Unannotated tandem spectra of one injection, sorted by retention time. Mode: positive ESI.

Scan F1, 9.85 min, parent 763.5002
strong (>30%): 763.4966
medium (5-30%): 469.2766
weak (<5%): 747.5009 604.4581 603.4581 601.4448 536.2886 535.2862 471.2831 470.2802 317.2075 313.2752 285.2431 211.2037

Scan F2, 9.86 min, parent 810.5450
strong (>30%): 810.5403 808.5161 807.5133 806.5076 497.3059
medium (5-30%): 789.5001 553.2961 549.2640 521.3021 499.3075 498.3098 469.2805 331.1900 259.2025

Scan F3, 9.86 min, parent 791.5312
strong (>30%): 791.5242 789.5107
medium (5-30%): 788.4684 637.3917 535.2779 498.3159 497.3129 495.2940 395.2781 313.2738 305.2251 300.0784 281.1755 233.1540

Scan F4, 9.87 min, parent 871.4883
strong (>30%): 837.4790 806.5088 805.5045 611.4619
medium (5-30%): 853.4725 838.4830 828.5055 827.4919 645.4702 627.4615 612.4695 589.2606 537.3066 226.9539

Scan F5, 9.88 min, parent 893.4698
strong (>30%): 893.4644
medium (5-30%): 877.4574 876.4583 875.4546 795.3964 755.3527 711.3188 697.3200 655.2745 584.2524 583.2544 401.0563 320.8669 270.9874

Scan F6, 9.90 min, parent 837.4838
strong (>30%): 837.4777 835.5504 612.4681 611.4600
medium (5-30%): 834.5394 833.5509 702.8692 671.3986 613.4752 566.8990 401.1456 373.2343 353.2586 158.9637

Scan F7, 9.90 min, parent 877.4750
strong (>30%): 877.4668 583.2461
medium (5-30%): 875.5359 874.5610 840.4875 829.5012 808.5096 807.5217 805.5158 621.2231 613.4724 537.3042 471.1003 375.2432

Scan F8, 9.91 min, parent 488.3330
strong (>30%): 488.3305
medium (5-30%): 486.2895 485.7942 485.2987 481.2658 477.3239 451.2874 409.8029 358.2773 352.2250 351.1989 243.9418 236.8931 139.0437

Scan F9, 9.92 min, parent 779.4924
strong (>30%): 779.4879 469.2789
medium (5-30%): 777.5740 777.4755 652.3607 651.3677 603.4599 551.2827 495.2984 365.2246 360.2759 313.2741 218.1265 183.0756

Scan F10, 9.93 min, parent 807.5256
strong (>30%): 807.5184 805.5035
medium (5-30%): 722.4507 721.4437 679.4014 497.3068
weak (<5%): 803.4826 789.5132 551.2703 541.2931 498.3122 469.2806 331.1898 226.9456

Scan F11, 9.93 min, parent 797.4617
strong (>30%): 797.4538 762.4832 761.4788
medium (5-30%): 795.5199 763.4805 533.2734 477.2453 469.2727 315.1887 313.3136 312.2822 286.2452 275.2013 257.2404

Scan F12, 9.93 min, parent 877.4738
strong (>30%): 877.4675
medium (5-30%): 856.4755 808.5330 807.5171 679.3810 629.4698 621.2375 613.4727 584.2489 583.2462 471.1033 339.1909 270.9831 158.9650

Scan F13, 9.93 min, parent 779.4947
strong (>30%): 779.4889
medium (5-30%): 777.5767 777.4746 777.4350 776.5839 775.4904 686.3477 652.3788 651.3751 595.4152 559.4218 551.2945 469.2723 185.0373

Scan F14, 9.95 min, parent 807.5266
strong (>30%): 807.5212
medium (5-30%): 805.5094 762.4842 761.4850 679.4023 498.3120 497.3086
weak (<5%): 723.4513 721.4567 680.4164 640.3707 541.3017 469.2760 185.0390

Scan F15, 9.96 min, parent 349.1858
strong (>30%): 349.1836
medium (5-30%): 347.2520 347.1634 347.1023 333.2980 263.1392 218.1766 159.0315

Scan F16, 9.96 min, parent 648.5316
strong (>30%): 648.5268
medium (5-30%): 645.4862 645.4457 645.3469 645.2689 629.5823 600.6981 595.3948 584.9839 475.7910 435.1084 351.1319 287.1113 156.0201

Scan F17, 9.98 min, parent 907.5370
strong (>30%): 907.5311
medium (5-30%): 905.6030 904.5692 903.5786 820.6215 811.3636 631.2537 581.2181 549.4888 537.2340 521.4221 298.9734 277.0741 226.9511

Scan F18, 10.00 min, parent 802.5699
strong (>30%): 789.5093 589.4796 569.3279 497.3063 373.1109 313.2732 301.0897
medium (5-30%): 672.4043 669.4167 640.4150 639.4061 467.3720 385.1852 377.2648

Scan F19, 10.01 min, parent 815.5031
strong (>30%): 815.5048 589.4807 313.2696 259.2052
medium (5-30%): 813.5331 812.4828 811.5449 590.4879 559.2565 540.2791 333.2411 239.2337 172.1316 147.1171

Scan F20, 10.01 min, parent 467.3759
strong (>30%): 467.3701 465.2913 427.2346 413.8528 352.3298 289.0632 265.9513 242.2854 116.0520 109.1036
medium (5-30%): 465.3213 464.3092 463.7733 353.2379

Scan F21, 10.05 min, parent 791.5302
strong (>30%): 791.5250
medium (5-30%): 789.5118 535.2849 498.3146 497.3075 491.2564
weak (<5%): 547.4438 543.2931 537.2892 536.2908 495.2881 492.2662 313.2725 185.0396

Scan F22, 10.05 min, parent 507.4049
strong (>30%): 507.4042
medium (5-30%): 505.3472 471.1265 437.2644 435.2516 409.7647 337.8809 295.1886 285.2414 278.1790 256.2983 243.1296 215.0941 135.0756

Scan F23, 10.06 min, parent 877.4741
strong (>30%): 877.4717 829.5027 808.5226 807.5231 583.2536 551.2803
medium (5-30%): 830.5105 573.2648 537.2963 497.3064 425.2177 337.1843 299.0723 201.0330

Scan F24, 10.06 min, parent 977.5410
strong (>30%): 910.5540 909.5557
medium (5-30%): 977.5308 974.6189 973.6453 911.5612 909.7087 807.5190 747.4796 632.3345 631.3273 626.4591 586.3204 385.9999

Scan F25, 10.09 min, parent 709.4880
strong (>30%): 547.4318 313.2743
medium (5-30%): 709.4812 691.4742 655.4522 548.4404 453.2500 314.2751 293.2123 292.2012 291.1931 235.1701 217.1627 121.0984

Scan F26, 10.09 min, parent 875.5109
strong (>30%): 875.5146 830.5035 829.5003 808.5233 807.5222 551.2824 537.3009 259.0802
medium (5-30%): 809.5301 761.4827 613.4744 497.3120 337.1762 299.0726

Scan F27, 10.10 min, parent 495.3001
strong (>30%): 495.3003
weak (<5%): 493.3863 493.2177 491.6989 460.6530 403.7500 365.7172 363.1990 362.2025 335.1585 317.1269 281.1068 259.0833 235.0179

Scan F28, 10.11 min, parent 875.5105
strong (>30%): 829.5054 808.5259 807.5220 761.4816 551.2816
medium (5-30%): 809.5292 552.2848 538.3007 537.3070 497.3083 338.1855 337.1756 299.0727 259.0794

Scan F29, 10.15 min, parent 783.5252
strong (>30%): 783.5200 589.4804
medium (5-30%): 590.4855 541.2924 470.2795 469.2755 413.2669 393.2925 373.1096 349.2372 313.2731 301.0899 259.2070 185.0410

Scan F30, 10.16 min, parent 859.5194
strong (>30%): 792.5320 791.5269
medium (5-30%): 813.5053 793.5302 535.2837 497.3091 339.1893
weak (<5%): 856.4877 838.4784 815.5141 814.5143 498.3077 469.2957 466.5349

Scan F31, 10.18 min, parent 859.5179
strong (>30%): 792.5298 791.5287
medium (5-30%): 857.7220 857.6733 814.5108 813.5099 793.5400 730.5743 535.2827 533.3989 497.3175 317.2098 301.2076 226.9494

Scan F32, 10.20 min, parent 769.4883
strong (>30%): 769.4838 767.5266
medium (5-30%): 766.5415 702.8682 606.4995 589.4847 519.2900 491.2630 470.2827 469.2762 430.9119 362.9260 314.2751 200.9637

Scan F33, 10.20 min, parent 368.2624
strong (>30%): 368.2618
medium (5-30%): 366.3109 350.2878 349.2348 333.1071 324.3276 236.2395 229.0658 201.0314 186.8996 173.0760 135.1125 121.1023 112.0217

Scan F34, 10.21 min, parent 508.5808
strong (>30%): 508.5815
medium (5-30%): 505.3311 441.2950 439.2704 389.8597 349.2497 333.2524 331.2651 306.8975 285.3321 284.3114 256.2569 194.0937 140.0762

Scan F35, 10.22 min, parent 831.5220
strong (>30%): 831.5178 519.2939
medium (5-30%): 788.4840 787.4996 767.5223 747.4609 707.4264 705.4146 587.4714 553.3096 520.3003 497.3042 313.2732 275.1998

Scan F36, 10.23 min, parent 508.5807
strong (>30%): 508.5807
medium (5-30%): 505.4250 505.3356 499.8450 483.8072 462.3105 439.1524 363.3618 293.2126 291.0771 243.9460 200.8790 153.1243 129.9842

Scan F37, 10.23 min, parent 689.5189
strong (>30%): 689.5182
medium (5-30%): 687.5880 687.4600 687.2035 686.3827 672.6085 488.7868 323.3571 314.2739 311.3042 226.9508 191.0016 129.1350 98.9806

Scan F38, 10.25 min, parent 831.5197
strong (>30%): 831.5204 762.4797 761.4795
medium (5-30%): 829.5212 813.4835 787.4920 767.5302 763.4902 707.4247 665.3872 553.2900 519.2917 497.3101 349.2341

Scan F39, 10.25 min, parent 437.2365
strong (>30%): 437.2372
medium (5-30%): 435.2208 435.1480 428.7678 418.2700 370.1747 369.1687 329.1864 315.1178 302.1755 301.1803 233.1156 223.1694 176.9900

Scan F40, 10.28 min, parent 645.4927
strong (>30%): 645.4904
medium (5-30%): 643.3972 643.3506 642.4079 541.4387 418.9377 369.2568 326.8768 302.1756 226.9468 181.1030 163.0696 149.1355 126.0496

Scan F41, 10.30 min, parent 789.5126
strong (>30%): 789.5085 497.3106
medium (5-30%): 785.5411 719.4688 534.2802 533.2712 498.3127 315.1967 243.0883 226.9550
weak (<5%): 720.4791 314.2748 217.1121 125.0641

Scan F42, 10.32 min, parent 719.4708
strong (>30%): 719.4689
medium (5-30%): 519.2927 441.2457
weak (<5%): 717.4761 542.5109 536.4610 521.2933 520.2971 442.2504 257.2085 243.0861 226.9546 184.1756 183.1775

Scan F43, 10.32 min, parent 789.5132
strong (>30%): 789.5115
medium (5-30%): 721.4785 720.4703 719.4697 533.2701 498.3099 497.3073 315.1891
weak (<5%): 627.4579 499.3147 441.2430 316.1921 313.2726 226.9477

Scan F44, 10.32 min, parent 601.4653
strong (>30%): 601.4642
medium (5-30%): 599.3909 599.3527 587.4608 333.9534 171.0975
weak (<5%): 599.8959 542.3129 422.2296 407.1828 237.1085 219.1783 133.0965 105.0750

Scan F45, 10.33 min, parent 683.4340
strong (>30%): 683.4338
medium (5-30%): 681.4784 476.9869 417.2080 345.1345 313.2658 279.1950 239.1039 214.1117 201.1609 191.1803 131.0866 130.1566 124.1225

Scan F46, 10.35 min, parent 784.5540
strong (>30%): 784.5527 719.4669 608.5221
medium (5-30%): 782.5098 781.5084 741.4562 721.4772 720.4739 609.5261 588.4571 587.4724 533.2713 498.3123 497.3082

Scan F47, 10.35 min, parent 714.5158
strong (>30%): 519.2924 441.2463 335.2585 257.2107
medium (5-30%): 712.4215 711.4282 711.3640 535.4326 420.2857 336.2597 314.2807 299.2134 261.2265 183.1757

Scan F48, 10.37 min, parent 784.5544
strong (>30%): 784.5510 719.4677 608.5202 497.3042
medium (5-30%): 782.5045 781.5076 741.4465 720.4661 609.5239 605.4797 589.4680 587.4645 533.2745 185.0387

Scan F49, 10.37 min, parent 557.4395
strong (>30%): 557.4367
medium (5-30%): 555.3827 554.8669 554.3799 480.4294
weak (<5%): 555.8832 554.4253 553.8680 515.3177 485.3391 326.3076 255.2318 192.0668 151.0263

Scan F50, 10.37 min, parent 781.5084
strong (>30%): 781.5063 609.5256 608.5203 587.4638 469.2810
medium (5-30%): 779.5045 778.5655 651.4187 605.4822 498.3304 426.1997 226.9522 218.1653 189.1142

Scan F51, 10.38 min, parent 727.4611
strong (>30%): 727.4583
medium (5-30%): 725.4294 723.5401 685.4266 665.4952 610.3832 507.2999 488.8211 401.9441 352.1064 347.2551 311.2896 134.0874 107.0850

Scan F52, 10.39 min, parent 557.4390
strong (>30%): 557.4385
medium (5-30%): 555.3767
weak (<5%): 555.3242 555.2191 554.8682 554.5867 554.3721 552.4538 476.5553 373.6799 316.3147 226.9516 218.0415 157.0832

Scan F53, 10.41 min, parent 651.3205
strong (>30%): 651.3148
medium (5-30%): 649.4443 578.2869 564.2731 561.2847 477.2236 463.2099 211.0938 158.9612
weak (<5%): 579.2842 550.2508 478.2339 447.8982 226.9514

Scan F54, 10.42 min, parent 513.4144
strong (>30%): 513.4101
medium (5-30%): 511.3544 511.3156 510.3433 474.4619 345.1034 306.8972 243.9430 227.9578 226.9510 210.1295 108.0793
weak (<5%): 472.0961 425.1763

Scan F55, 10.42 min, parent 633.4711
strong (>30%): 633.4657 430.9107
medium (5-30%): 607.2911 598.8899 568.4318 567.8929 484.7110 460.7614 366.3089 362.9272 226.9534 216.1066 215.0871 158.9621

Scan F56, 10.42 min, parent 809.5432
strong (>30%): 809.5316 721.4495
medium (5-30%): 807.5128 805.5010 792.5148 791.5293 723.4481 722.4592 679.4022 612.3680 553.2883 497.3069 314.2865 193.1293

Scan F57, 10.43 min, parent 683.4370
strong (>30%): 683.4349
medium (5-30%): 681.4448 679.5244 650.9208 617.4651 614.2460 613.3260 571.4686 414.0668 348.2595 333.2252 291.1639 290.2548 226.9616

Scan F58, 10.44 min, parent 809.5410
strong (>30%): 809.5349 721.4461 497.3002
medium (5-30%): 807.5162 791.5262 722.4468 680.4424 625.3870 570.3248 569.3250 386.1855 371.1665 313.2747 301.0909

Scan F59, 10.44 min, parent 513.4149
strong (>30%): 513.4124
medium (5-30%): 511.3652 510.5861 510.3443 509.5820 474.4811 349.2021 271.1480 252.8687 243.9422
weak (<5%): 477.2848 469.3639 417.7348 377.0948

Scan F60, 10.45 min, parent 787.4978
strong (>30%): 787.4959
medium (5-30%): 785.6119 785.5411 785.4803 783.5068 533.2703 519.0751 497.3055 493.2802 474.1865 367.2807 316.2047 313.2764 298.9144

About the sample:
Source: Cyanobacteria
Mass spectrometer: maXis
Preparation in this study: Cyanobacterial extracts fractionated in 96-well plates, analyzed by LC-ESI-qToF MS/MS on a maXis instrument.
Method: LC-ESI-qToF MS/MS, maXis
Study: Cyanobacteria
MassIVE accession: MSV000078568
